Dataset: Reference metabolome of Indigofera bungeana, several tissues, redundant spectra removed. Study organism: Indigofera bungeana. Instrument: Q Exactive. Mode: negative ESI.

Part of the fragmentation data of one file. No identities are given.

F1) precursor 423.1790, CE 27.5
m/z (Th)|height (%)
287.067|14
195.066|40
173.081|39
165.054|63
150.031|53
149.023|17
134.933|11
125.023|21
113.023|29
111.080|60
109.065|14
101.024|15
96.965|12
91.108|11
89.023|14
87.007|13
85.028|56
75.008|15
73.028|17
72.992|17
71.013|56
59.013|100
57.033|14

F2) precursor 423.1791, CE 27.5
m/z (Th)|height (%)
423.181|100
339.192|14
288.731|14
261.042|12
161.024|15
149.008|47
113.023|21
101.024|17
99.007|22
96.959|16
89.023|16
87.044|12
87.007|16
85.028|42
75.008|26
73.028|25
71.012|52
59.013|85
52.920|12

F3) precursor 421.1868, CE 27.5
m/z (Th)|height (%)
421.187|100
407.167|6
406.163|38
391.140|17
375.144|3
361.129|13
237.076|2
209.081|8
207.066|8
206.058|3
195.066|32
194.058|9
191.070|3
189.055|2
184.037|3
181.050|16
180.042|12
179.034|2
177.055|12
176.047|3
175.039|4
165.055|4
164.047|3
163.039|6
162.032|5
153.054|2
152.047|6
151.039|13
139.039|17
138.031|12
137.023|39
125.023|15
124.016|8
119.049|2
109.028|7
59.012|3

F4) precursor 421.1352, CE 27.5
m/z (Th)|height (%)
421.135|97
403.125|4
359.134|10
267.072|12
249.061|17
245.103|5
205.071|2
175.024|3
171.065|6
153.055|4
150.031|2
135.044|2
129.018|2
128.079|4
127.075|100
117.018|2
116.928|6
115.920|2
115.003|2
113.023|24
109.065|15
101.023|2
99.008|12
95.013|4
93.034|2
89.023|7
87.008|9
85.028|20
75.007|15
73.028|2
72.992|7
71.013|23
59.012|20
57.033|4

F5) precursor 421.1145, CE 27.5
m/z (Th)|height (%)
421.114|100
334.070|13
319.045|2
313.057|4
301.036|8
300.029|3
205.049|2
193.014|2
190.026|2
185.117|2
169.013|25
168.006|5
151.003|18
149.995|7
149.024|2
147.008|2
141.018|3
140.011|5
139.003|7
125.023|22
124.015|2
123.008|23
113.023|4
111.007|3
107.013|7
101.023|5
95.013|5
93.034|2
87.008|2
85.028|6
83.013|3
75.008|2
73.028|3
71.013|10
61.987|10
59.013|15

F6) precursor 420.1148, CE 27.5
m/z (Th)|height (%)
357.119|19
237.077|4
219.066|10
195.066|34
151.076|11
125.023|2
101.023|2
71.013|5
61.987|100
59.013|4

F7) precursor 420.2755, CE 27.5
m/z (Th)|height (%)
420.275|46
122.032|3
121.028|100
109.028|3

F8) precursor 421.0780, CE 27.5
m/z (Th)|height (%)
379.200|14
377.090|6
317.067|26
273.077|41
255.066|13
229.087|8
211.076|27
209.060|6
199.133|22
195.066|7
179.034|43
167.034|11
165.055|15
161.024|100
159.045|6
155.034|6
150.031|13
149.008|6
137.024|22
135.044|94
134.036|9
133.029|21
121.029|6
113.023|10
109.028|8
107.049|5
101.023|33
93.033|30
89.023|13
87.008|7
85.028|11
83.013|8
75.008|12
73.028|36
71.013|29
59.013|76

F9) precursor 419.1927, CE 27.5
m/z (Th)|height (%)
197.118|32
179.107|6
161.045|2
153.128|19
113.023|3
101.023|5
89.023|5
85.028|4
73.028|2
71.013|9
59.013|100

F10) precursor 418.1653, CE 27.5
m/z (Th)|height (%)
321.093|6
320.092|100
302.081|6
286.104|22
268.094|5
242.078|4
241.073|15
196.072|10
191.049|4
184.072|3
179.045|7
178.061|3
174.022|15
166.061|5
159.076|2
157.061|43
153.066|3
152.082|5
145.061|4
135.055|4
128.034|79
127.050|8
119.027|4
113.023|3
102.001|7
101.023|5
89.023|5
88.039|6
87.055|10
87.007|2
85.039|33
85.029|6
82.029|5
72.992|3
71.013|13
59.013|15

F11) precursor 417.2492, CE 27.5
m/z (Th)|height (%)
417.250|29
255.196|2
237.150|6
195.082|3
193.014|5
181.050|4
179.055|5
175.148|14
169.013|6
168.005|3
161.045|37
159.029|9
151.039|2
151.002|2
143.034|7
131.034|3
125.023|11
119.034|14
113.023|35
107.085|3
101.023|61
99.008|8
97.028|2
95.013|8
89.023|46
87.008|3
85.028|37
83.012|11
75.007|6
73.028|21
72.992|5
71.013|100
60.016|3
59.013|79
57.033|6
55.018|6

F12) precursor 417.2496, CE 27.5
m/z (Th)|height (%)
417.251|29
255.196|6
255.057|2
213.092|10
181.123|6
181.050|3
179.055|8
161.045|29
159.029|7
143.034|7
131.034|4
129.018|2
125.024|3
119.034|27
113.023|40
107.049|3
101.023|70
99.008|8
95.013|7
89.023|61
87.044|3
87.008|6
85.028|35
83.013|10
75.008|2
73.028|20
72.992|7
71.013|100
59.013|100
58.005|4
57.033|4
55.018|5

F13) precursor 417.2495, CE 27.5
m/z (Th)|height (%)
417.251|14
255.196|4
213.092|5
179.055|6
161.045|34
159.029|7
143.034|7
131.034|3
129.018|3
125.024|4
119.034|22
113.023|43
101.023|80
99.008|10
95.013|7
89.023|52
87.044|2
87.008|5
85.028|38
83.013|14
75.007|2
73.028|22
72.992|7
71.013|100
59.013|77
58.005|4
57.033|5
55.018|7

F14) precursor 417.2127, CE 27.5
m/z (Th)|height (%)
70.348|3
59.013|100

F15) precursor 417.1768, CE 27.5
m/z (Th)|height (%)
357.155|12
320.091|14
286.106|3
205.035|3
195.102|5
169.014|2
161.045|53
159.030|7
157.060|8
143.034|2
139.076|34
137.024|3
128.034|12
125.023|5
123.007|2
118.014|2
113.023|27
111.081|4
101.023|34
99.008|9
95.013|5
89.023|9
87.008|3
85.039|6
85.028|33
83.013|8
75.007|3
73.028|17
72.992|4
71.013|62
59.013|100
57.033|3
55.018|4

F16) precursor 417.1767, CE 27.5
m/z (Th)|height (%)
320.092|22
286.105|4
196.072|2
195.102|15
180.078|11
174.022|3
161.045|6
157.061|9
128.034|15
127.051|2
121.029|2
113.023|3
101.024|4
85.039|8
85.028|4
73.028|2
71.013|7
59.013|100

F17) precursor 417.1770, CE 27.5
m/z (Th)|height (%)
357.156|16
320.092|11
286.105|2
195.102|2
179.056|4
177.091|5
174.023|2
161.045|20
157.061|6
143.034|3
128.034|9
119.034|12
113.023|14
101.023|18
95.013|3
89.023|24
87.008|2
85.039|5
85.028|7
73.028|4
71.013|32
59.013|100

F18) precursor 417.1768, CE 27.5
m/z (Th)|height (%)
357.155|12
320.091|14
286.106|3
205.035|3
195.102|5
169.014|2
161.045|53
159.030|7
157.060|8
143.034|2
139.076|34
137.024|3
128.034|12
125.023|5
123.007|2
118.014|2
113.023|27
111.081|4
101.023|34
99.008|9
95.013|5
89.023|9
87.008|3
85.039|6
85.028|33
83.013|8
75.007|3
73.028|17
72.992|4
71.013|62
59.013|100
57.033|3
55.018|4

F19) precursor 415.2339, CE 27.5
m/z (Th)|height (%)
235.133|4
173.133|6
147.117|5
125.024|5
119.034|2
113.023|3
101.023|5
89.023|6
85.028|3
71.013|8
59.013|100

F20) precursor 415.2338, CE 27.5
m/z (Th)|height (%)
373.223|20
178.998|3
161.045|4
119.034|4
113.023|8
101.023|11
89.023|11
85.028|5
83.013|2
73.028|4
71.013|15
59.013|100

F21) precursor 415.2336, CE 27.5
m/z (Th)|height (%)
374.227|2
373.223|21
355.213|2
178.998|2
161.045|5
119.034|4
113.023|8
101.023|10
89.023|9
85.028|5
83.013|2
73.028|4
71.013|15
59.013|100

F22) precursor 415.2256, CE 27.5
m/z (Th)|height (%)
415.226|6
280.236|10
279.233|100
152.995|24
78.958|6

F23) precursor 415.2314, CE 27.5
m/z (Th)|height (%)
415.231|10
338.220|14
337.217|100
187.111|2
163.112|3
77.005|78
74.990|6

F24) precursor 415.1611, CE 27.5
m/z (Th)|height (%)
180.074|5
179.071|100
165.050|2
164.047|38
161.060|17
147.040|3
146.036|58
145.029|2
71.012|3

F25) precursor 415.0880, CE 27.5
m/z (Th)|height (%)
371.097|6
229.044|4
209.044|12
191.034|23
168.037|4
167.034|100
149.045|4
125.023|6
123.044|36
94.964|4
83.013|5
81.033|4
59.893|3
59.012|6
51.060|3

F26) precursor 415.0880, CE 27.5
m/z (Th)|height (%)
223.060|4
209.030|14
191.019|30
149.023|3
147.029|10
129.018|7
85.028|100
84.020|2
72.992|3
71.012|4
70.993|2
59.013|6
57.033|10

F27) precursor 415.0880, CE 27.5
m/z (Th)|height (%)
223.061|2
209.029|9
191.019|22
164.047|3
149.023|4
147.029|8
129.019|6
103.002|2
89.023|3
86.032|2
85.028|100
84.020|3
72.992|4
71.013|5
59.013|10
57.033|13
55.017|2

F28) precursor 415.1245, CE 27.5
m/z (Th)|height (%)
415.124|57
313.057|2
170.017|4
169.013|100
168.006|8
126.027|2
125.023|75
124.016|5
123.008|2
101.060|2
97.028|2
59.013|7

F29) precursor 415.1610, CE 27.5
m/z (Th)|height (%)
415.161|100
235.097|2
223.133|3
169.013|16
168.005|4
167.034|18
165.039|3
153.018|1
151.003|14
141.019|3
140.010|4
139.003|5
137.024|1
136.987|1
127.003|1
125.023|20
123.044|5
123.008|16
121.029|1
113.023|4
111.008|4
107.013|3
101.023|6
95.013|3
89.023|3
85.028|5
83.013|3
79.018|1
75.007|1
73.028|2
72.992|1
71.013|9
67.018|1
59.013|15
57.033|1
55.018|1

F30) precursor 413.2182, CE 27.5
m/z (Th)|height (%)
371.207|8
161.045|3
125.023|6
113.023|3
101.023|5
85.028|4
83.013|2
73.028|2
71.013|7
59.013|100
